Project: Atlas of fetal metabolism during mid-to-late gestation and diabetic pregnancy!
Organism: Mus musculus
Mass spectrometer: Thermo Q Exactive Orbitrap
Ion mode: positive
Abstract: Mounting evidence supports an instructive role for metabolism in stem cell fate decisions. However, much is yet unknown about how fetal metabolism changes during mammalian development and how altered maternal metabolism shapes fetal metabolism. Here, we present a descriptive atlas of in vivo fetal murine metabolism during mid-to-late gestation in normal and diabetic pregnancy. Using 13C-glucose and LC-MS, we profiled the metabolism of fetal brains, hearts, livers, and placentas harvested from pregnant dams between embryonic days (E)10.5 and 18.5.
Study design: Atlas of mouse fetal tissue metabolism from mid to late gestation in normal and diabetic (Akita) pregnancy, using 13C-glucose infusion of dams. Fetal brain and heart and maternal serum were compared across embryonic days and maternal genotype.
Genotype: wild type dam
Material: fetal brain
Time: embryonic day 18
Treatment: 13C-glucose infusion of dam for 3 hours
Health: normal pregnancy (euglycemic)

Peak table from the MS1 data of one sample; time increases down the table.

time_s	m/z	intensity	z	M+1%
288	133.0879	2.1e4	-	-
288	449.2229	1.7e4	-	-
288	133.0599	1.3e4	-	-
291	211.0686	1.4e5	-	-
291	320.1809	9.9e4	1	23
291	286.0962	9.7e4	-	-
291	132.1089	6.3e4	-	-
291	235.1647	2.2e4	-	-
291	446.0693	1.7e4	-	-
291	405.1578	1.6e4	-	-
291	212.1171	1.4e4	-	-
294	307.0431	1.1e5	-	-
294	187.1075	9.6e4	-	-
294	118.0959	8.1e4	-	-
294	118.0759	7.9e4	-	-
294	338.1371	7.2e4	-	-
294	150.0825	6.7e4	-	-
294	172.0400	5.3e4	-	-
294	194.0220	4.3e4	-	-
294	150.0695	3.9e4	-	-
294	212.0721	3.7e4	-	-
294	368.1475	3.6e4	-	-
294	150.0454	3.4e4	-	-
294	150.0482	3.4e4	-	-
294	227.0424	2.4e4	-	-
294	213.0751	2.1e4	-	-
294	214.1262	2.0e4	-	-
294	166.0529	1.9e4	-	-
294	471.2058	1.4e4	-	-
297	118.0535	1.8e5	-	-
297	151.0577	1.7e5	-	-
297	119.0835	1.2e5	-	-
297	132.0600	1.1e5	-	-
297	418.1381	1.0e5	1	21
297	118.0506	8.6e4	-	-
297	118.1049	7.5e4	-	-
297	388.1888	7.1e4	-	-
297	118.0778	5.5e4	-	-
297	172.0601	5.4e4	-	-
297	363.1409	2.6e4	-	-
297	192.0968	2.4e4	-	-
297	228.0352	2.1e4	-	-
297	320.1630	1.8e4	-	-
297	184.0637	1.6e4	-	-
300	150.1080	1.7e5	-	-
300	150.0399	1.3e5	1	10
300	150.0632	1.2e5	-	-
300	102.0553	4.8e4	-	-
300	150.0310	3.6e4	-	-
300	416.0269	2.4e4	-	-
300	339.1000	2.2e4	-	-
300	133.0484	1.8e4	-	-
300	129.0659	1.8e4	-	-
300	354.1321	1.5e4	-	-
300	415.2103	1.3e4	-	-
300	171.0998	1.2e4	-	-
304	150.0081	1.8e5	1	8
304	243.0526	1.6e5	1	11
304	150.0529	1.2e5	-	-
304	212.0110	7.6e4	-	-
304	372.1505	6.9e4	-	-
304	151.0552	6.5e4	-	-
304	354.1472	5.1e4	-	-
304	217.1179	5.0e4	-	-
304	249.0604	4.9e4	-	-
304	393.1762	3.2e4	-	-
304	236.1124	2.9e4	-	-
304	431.1677	2.4e4	-	-
304	188.0027	2.2e4	-	-
304	132.9911	1.7e4	-	-
304	308.0463	1.5e4	-	-
304	83.0609	1.5e4	-	-
304	434.0377	1.4e4	-	-
307	144.0806	1.1e5	-	-
307	258.1078	8.5e4	-	-
307	119.0162	8.4e4	-	-
307	159.0915	7.5e4	-	-
307	118.0658	6.2e4	-	-
307	132.0654	5.4e4	-	-
307	375.2016	4.8e4	-	-
307	170.0598	4.2e4	-	-
307	227.0634	3.8e4	-	-
307	191.1024	3.1e4	-	-
307	336.1916	2.4e4	-	-
307	336.1757	2.2e4	-	-
307	341.1347	2.1e4	-	-
307	155.0447	1.5e4	-	-
307	231.1335	1.2e4	-	-
310	136.0425	6.5e4	-	-
310	114.0551	6.0e4	-	-
310	308.1597	5.8e4	-	-
310	205.1070	4.6e4	-	-
310	206.0942	4.1e4	-	-
310	138.0720	4.1e4	-	-
310	205.1059	3.5e4	-	-
310	362.1487	3.5e4	-	-
310	106.0501	3.3e4	-	-
310	138.0974	3.2e4	-	-
310	188.0981	2.6e4	-	-
310	188.1391	2.4e4	-	-
